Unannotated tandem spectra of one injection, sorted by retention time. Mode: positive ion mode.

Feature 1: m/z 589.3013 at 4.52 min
Peak	m/z	norm. int.
1	589.3063	1.00
2	528.1232	0.20
3	505.7745	0.20
4	493.1933	0.21
5	465.2214	0.58
6	464.2279	0.27
7	451.1650	0.19
8	407.2276	0.20
9	406.2088	0.34
10	392.1956	0.19
11	348.1960	0.20
12	346.1924	0.54
13	345.1501	0.31
14	343.1742	0.19
15	305.2035	0.23
16	301.1484	0.25
17	184.0719	0.31
18	105.0732	0.18

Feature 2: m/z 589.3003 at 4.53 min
Peak	m/z	norm. int.
1	589.3076	1.00
2	586.2458	0.12
3	572.2645	0.14
4	489.9589	0.15
5	467.2334	0.11
6	466.2300	0.16
7	465.2270	0.22
8	464.2139	0.36
9	422.1995	0.12
10	406.2092	0.17
11	346.1876	0.34
12	343.1727	0.22
13	334.1865	0.15
14	298.1505	0.12
15	275.1362	0.11
16	211.9297	0.13
17	149.0501	0.12
18	104.0998	0.12

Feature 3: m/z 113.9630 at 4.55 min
Peak	m/z	norm. int.
1	113.9623	1.00
2	87.0574	0.16

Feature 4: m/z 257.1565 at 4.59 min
Peak	m/z	norm. int.
1	254.9584	0.14
2	239.1348	0.14
3	232.9874	0.10
4	232.9268	0.12
5	211.0769	1.00
6	211.0376	0.12
7	203.0589	0.13
8	197.1880	0.11
9	179.1449	0.10
10	173.0773	0.14
11	167.9988	0.11
12	167.9003	0.13
13	165.0694	0.13
14	155.0796	0.10
15	153.0898	0.11
16	146.0349	0.10
17	129.0717	0.36
18	121.0998	0.12

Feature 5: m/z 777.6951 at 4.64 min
Peak	m/z	norm. int.
1	777.6996	0.94
2	765.5742	0.18
3	736.0496	0.19
4	731.6859	1.00
5	720.4789	0.16
6	693.9824	0.19
7	633.7664	0.25
8	604.7853	0.16
9	591.7640	0.14
10	379.9536	0.15
11	356.2729	0.14
12	351.9557	0.18
13	350.9668	0.18
14	323.9639	0.34
15	322.9634	0.13
16	314.2228	0.17
17	259.9539	0.14
18	232.9360	0.15

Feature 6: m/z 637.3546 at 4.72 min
Peak	m/z	norm. int.
1	631.7607	0.16
2	604.7460	0.14
3	599.2747	0.14
4	541.1198	0.11
5	533.0704	0.10
6	462.3201	0.25
7	461.3219	1.00
8	461.2745	0.11
9	461.1186	0.17
10	455.2513	0.11
11	444.3257	0.11
12	363.0328	0.15
13	357.8694	0.10
14	315.1391	0.13
15	189.1640	0.11
16	159.0768	0.15
17	127.0459	0.13
18	100.9972	0.11

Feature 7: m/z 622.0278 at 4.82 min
Peak	m/z	norm. int.
1	622.0284	1.00
2	540.0068	0.11
3	477.9943	0.03
4	414.3008	0.02
5	393.9702	0.06
6	351.9590	0.04
7	331.9538	0.03
8	309.9485	0.03
9	290.9296	0.02
10	289.9447	0.03
11	285.9478	0.02
12	269.9344	0.06
13	245.9352	0.02
14	229.9227	0.07
15	227.9238	0.03
16	186.9644	0.02
17	145.1005	0.02
18	125.9901	0.03

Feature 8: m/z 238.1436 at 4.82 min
Peak	m/z	norm. int.
1	238.1453	1.00
2	225.0484	0.04
3	222.1566	0.09
4	221.0349	0.06
5	219.1345	0.07
6	211.0456	0.06
7	181.0667	0.07
8	179.1292	0.25
9	178.1217	0.51
10	177.0930	0.07
11	165.0893	0.07
12	164.1519	0.07
13	147.0331	0.05
14	113.0550	0.07
15	110.0870	0.06
16	109.0987	0.08

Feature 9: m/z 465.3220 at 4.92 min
Peak	m/z	norm. int.
1	465.3225	1.00
2	448.3098	0.12
3	447.3212	0.17
4	429.3110	0.18
5	411.2910	0.10
6	393.2757	0.22
7	321.2549	0.12
8	299.2313	0.16
9	281.2248	0.10
10	279.2034	0.09
11	269.1833	0.15
12	251.1868	0.09
13	211.1526	0.13
14	183.1145	0.09
15	177.1256	0.14
16	157.0884	0.11
17	126.0228	0.17
18	121.1021	0.10

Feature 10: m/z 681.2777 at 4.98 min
Peak	m/z	norm. int.
1	649.2420	0.08
2	430.1707	0.18
3	429.1612	0.78
4	411.1592	0.09
5	369.1402	0.13
6	301.1489	0.08
7	300.1467	0.29
8	299.1397	1.00
9	286.1267	0.10
10	285.1286	0.10
11	271.1407	0.10
12	226.1084	0.15
13	225.1038	0.10
14	212.1274	0.10
15	209.1021	0.08
16	120.0831	0.09
17	110.0704	0.07
18	86.0972	0.10

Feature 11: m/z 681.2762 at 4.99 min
Peak	m/z	norm. int.
1	673.9600	0.05
2	663.9481	0.04
3	650.2648	0.07
4	649.2525	0.14
5	512.2059	0.04
6	430.1655	0.10
7	429.1694	0.62
8	411.1583	0.08
9	351.1365	0.06
10	300.1452	0.12
11	299.1398	1.00
12	286.1331	0.06
13	282.1110	0.05
14	271.1514	0.05
15	267.1103	0.06
16	253.0967	0.05
17	225.1024	0.05
18	86.0956	0.05

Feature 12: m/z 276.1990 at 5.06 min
Peak	m/z	norm. int.
1	276.1995	0.30
2	266.0384	0.05
3	260.1822	0.14
4	259.1752	1.00
5	258.8562	0.06
6	248.0076	0.05
7	181.1588	0.38
8	178.8906	0.08
9	163.1463	0.08
10	161.0141	0.05
11	158.9991	0.05
12	157.1206	0.05
13	154.9278	0.06
14	125.0969	0.22
15	107.0838	0.06
16	97.0988	0.07
17	85.1009	0.06
18	83.0868	0.23

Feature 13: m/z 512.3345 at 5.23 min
Peak	m/z	norm. int.
1	512.3396	0.78
2	509.2347	0.09
3	494.3257	0.14
4	472.1072	0.08
5	453.1389	0.07
6	444.0901	0.08
7	441.1581	0.08
8	317.0768	0.07
9	303.2839	0.08
10	289.1458	0.21
11	258.1136	0.07
12	245.0298	0.08
13	238.9971	0.07
14	184.0741	1.00
15	179.1776	0.08
16	167.0744	0.08
17	137.1293	0.07
18	104.1060	0.57

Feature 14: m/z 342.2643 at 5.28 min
Peak	m/z	norm. int.
1	342.2680	1.00
2	315.1072	0.08
3	301.0166	0.08
4	283.1813	0.15
5	263.2061	0.12
6	243.9377	0.09
7	224.0901	0.10
8	223.0673	0.08
9	214.1299	0.09
10	211.0666	0.09
11	209.1530	0.09
12	200.0028	0.11
13	159.0475	0.08
14	139.0823	0.09
15	134.0415	0.09
16	117.9878	0.11
17	85.0611	0.10
18	85.0264	0.23

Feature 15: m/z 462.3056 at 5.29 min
Peak	m/z	norm. int.
1	462.3030	0.03
2	446.2652	0.05
3	444.2937	0.06
4	443.8222	0.03
5	427.3151	0.02
6	334.9763	0.02
7	323.9981	0.02
8	288.2846	0.02
9	287.2786	0.14
10	286.2756	1.00
11	269.2669	0.12
12	268.2650	0.45
13	245.0777	0.04
14	227.2577	0.07
15	226.2529	0.16
16	211.0256	0.02
17	170.1882	0.04
18	142.1221	0.03

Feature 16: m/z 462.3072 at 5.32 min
Peak	m/z	norm. int.
1	446.2584	0.13
2	443.8225	0.14
3	428.2405	0.13
4	287.2705	0.10
5	287.1876	0.10
6	286.2719	1.00
7	269.2716	0.16
8	268.2638	0.74
9	263.0989	0.12
10	238.1528	0.10
11	227.8349	0.09
12	227.2586	0.10
13	226.2533	0.19
14	165.1604	0.34
15	149.1366	0.09
16	142.9431	0.10
17	128.1406	0.10
18	99.9882	0.09

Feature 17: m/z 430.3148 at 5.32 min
Peak	m/z	norm. int.
1	430.3197	1.00
2	404.8895	0.05
3	388.1729	0.06
4	358.7381	0.06
5	353.2245	0.06
6	344.9412	0.06
7	332.9132	0.05
8	320.9485	0.06
9	307.0309	0.06
10	287.2233	0.17
11	283.0000	0.07
12	277.9603	0.05
13	251.1552	0.05
14	157.1205	0.09
15	135.0443	0.07
16	130.9769	0.07
17	121.0986	0.07
18	86.0305	0.08

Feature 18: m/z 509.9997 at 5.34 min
Peak	m/z	norm. int.
1	486.9099	0.31
2	465.5029	0.27
3	424.8880	0.27
4	395.2079	0.41
5	366.8697	0.29
6	352.9769	0.28
7	342.0055	0.27
8	339.8947	0.26
9	319.1539	0.30
10	295.2247	0.27
11	263.1551	0.27
12	238.9851	0.27
13	209.1912	0.26
14	184.0741	1.00
15	183.0962	0.26
16	177.0699	0.30
17	147.1174	0.27
18	120.0746	0.27

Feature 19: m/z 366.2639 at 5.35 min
Peak	m/z	norm. int.
1	366.2673	1.00
2	364.1754	0.16
3	345.9420	0.10
4	344.0803	0.09
5	328.1915	0.09
6	325.0553	0.18
7	304.1561	0.15
8	304.1297	0.08
9	303.0279	0.11
10	296.1430	0.09
11	294.9494	0.15
12	274.9810	0.09
13	236.9769	0.10
14	205.1191	0.09
15	195.0964	0.09
16	149.0950	0.11
17	99.0806	0.08
18	83.0758	0.08

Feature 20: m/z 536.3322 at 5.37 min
Peak	m/z	norm. int.
1	519.3297	0.17
2	518.3232	0.42
3	516.3102	0.03
4	515.2366	0.03
5	480.4885	0.03
6	342.9103	0.03
7	336.2709	0.02
8	283.9773	0.02
9	276.9973	0.04
10	271.1129	0.02
11	250.8615	0.03
12	245.0864	0.06
13	185.7837	0.02
14	185.0766	0.05
15	184.0735	1.00
16	166.0581	0.02
17	148.0762	0.03
18	125.0029	0.06

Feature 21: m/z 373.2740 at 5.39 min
Peak	m/z	norm. int.
1	373.2761	0.79
2	356.2733	0.34
3	355.2612	1.00
4	336.1403	0.16
5	319.2437	0.20
6	265.1111	0.11
7	263.1993	0.12
8	255.2144	0.21
9	247.1710	0.20
10	229.0637	0.11
11	226.0650	0.12
12	211.1403	0.16
13	199.1457	0.14
14	186.9227	0.11
15	159.1124	0.12
16	129.0660	0.13
17	116.0458	0.11
18	95.0862	0.12

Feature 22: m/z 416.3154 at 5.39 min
Peak	m/z	norm. int.
1	416.3205	1.00
2	341.2892	0.16
3	323.2728	0.19
4	317.0488	0.09
5	295.9177	0.09
6	273.2225	0.10
7	269.2281	0.09
8	255.2199	0.10
9	245.0771	0.31
10	233.0145	0.10
11	231.0309	0.09
12	227.1808	0.12
13	213.1652	0.19
14	207.1383	0.12
15	187.1477	0.12
16	161.1300	0.10
17	85.0633	0.22
18	76.0395	0.22

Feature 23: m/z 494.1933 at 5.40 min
Peak	m/z	norm. int.
1	494.1926	1.00
2	477.1831	0.26
3	476.1821	0.52
4	458.1673	0.10
5	448.1825	0.08
6	430.1692	0.07
7	373.1930	0.06
8	372.1764	0.07
9	342.1479	0.06
10	330.1592	0.21
11	319.9041	0.06
12	315.1340	0.06
13	297.1340	0.07
14	277.0465	0.05
15	239.1145	0.05
16	145.0767	0.05
17	125.0196	0.05
18	120.0834	0.06

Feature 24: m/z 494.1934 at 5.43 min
Peak	m/z	norm. int.
1	494.1935	1.00
2	477.1708	0.20
3	476.1792	0.41
4	459.2313	0.15
5	422.9956	0.10
6	421.4783	0.10
7	365.1730	0.13
8	333.1474	0.11
9	330.1516	0.16
10	329.1706	0.14
11	296.1365	0.10
12	242.1030	0.12
13	208.0853	0.13
14	204.1012	0.11
15	148.1109	0.11
16	143.0857	0.13
17	139.0398	0.11
18	82.9369	0.10

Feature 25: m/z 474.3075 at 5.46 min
Peak	m/z	norm. int.
1	456.2948	0.07
2	436.3107	0.07
3	324.2868	0.07
4	299.2806	0.08
5	298.2773	0.42
6	280.2612	1.00
7	273.1313	0.09
8	268.9636	0.07
9	239.2543	0.16
10	238.2522	0.17
11	210.1844	0.07
12	198.1867	0.13
13	172.0932	0.07
14	154.1629	0.07
15	142.1592	0.09
16	123.1214	0.07
17	109.1021	0.12
18	93.0679	0.07

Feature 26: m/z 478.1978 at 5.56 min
Peak	m/z	norm. int.
1	460.1705	0.76
2	453.1854	0.55
3	432.1887	0.76
4	421.2643	0.41
5	418.9223	0.41
6	412.0966	0.40
7	374.8224	0.49
8	362.1573	0.60
9	353.9342	0.51
10	349.0091	0.40
11	297.1251	1.00
12	267.0599	0.42
13	250.9970	0.39
14	238.1099	0.46
15	237.1114	0.41
16	173.8409	0.51
17	166.0835	0.46
18	119.0857	0.46

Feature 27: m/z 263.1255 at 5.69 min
Peak	m/z	norm. int.
1	263.1273	1.00
2	260.9896	0.16
3	245.1049	0.15
4	241.0358	0.09
5	240.9741	0.11
6	233.0741	0.15
7	221.0877	0.14
8	219.0196	0.13
9	205.1274	0.14
10	204.1116	0.10
11	202.8675	0.12
12	201.0704	0.14
13	197.0555	0.11
14	171.0122	0.13
15	158.9785	0.11
16	134.9934	0.11
17	123.0787	0.15
18	121.0993	0.13

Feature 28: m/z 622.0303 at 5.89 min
Peak	m/z	norm. int.
1	622.0289	1.00
2	557.9996	0.02
3	541.0118	0.03
4	540.0012	0.10
5	477.9950	0.03
6	457.9870	0.03
7	455.9842	0.04
8	413.9800	0.05
9	395.9685	0.02
10	393.9767	0.03
11	371.9702	0.03
12	289.9453	0.08
13	281.1618	0.02
14	245.9337	0.04
15	229.9208	0.05
16	227.9851	0.03
17	227.9221	0.03
18	125.9924	0.03

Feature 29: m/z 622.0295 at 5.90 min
Peak	m/z	norm. int.
1	622.0281	1.00
2	597.7992	0.03
3	558.0153	0.06
4	540.0016	0.20
5	477.9853	0.06
6	457.9906	0.05
7	414.9824	0.03
8	353.9564	0.05
9	331.9572	0.06
10	329.9623	0.03
11	290.9255	0.07
12	287.9495	0.09
13	274.9343	0.03
14	267.9379	0.05
15	243.9397	0.03
16	232.9216	0.04
17	228.9088	0.04
18	205.9844	0.03

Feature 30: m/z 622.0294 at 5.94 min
Peak	m/z	norm. int.
1	622.0326	1.00
2	558.0095	0.05
3	540.0020	0.17
4	415.9672	0.06
5	393.9673	0.06
6	351.9617	0.04
7	331.9513	0.11
8	289.9433	0.08
9	287.9462	0.05
10	269.9362	0.06
11	267.9395	0.04
12	248.9132	0.06
13	246.9186	0.06
14	245.9400	0.06
15	239.9488	0.05
16	212.9131	0.05
17	206.9708	0.07
18	125.9909	0.07

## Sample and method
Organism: Homo sapiens
MS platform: maXis 4G
Preparation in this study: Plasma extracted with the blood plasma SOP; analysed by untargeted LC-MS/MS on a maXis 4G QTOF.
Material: blood plasma
Clinical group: liver cirrhosis
Project: Nobel twin study blood plasma
Accession: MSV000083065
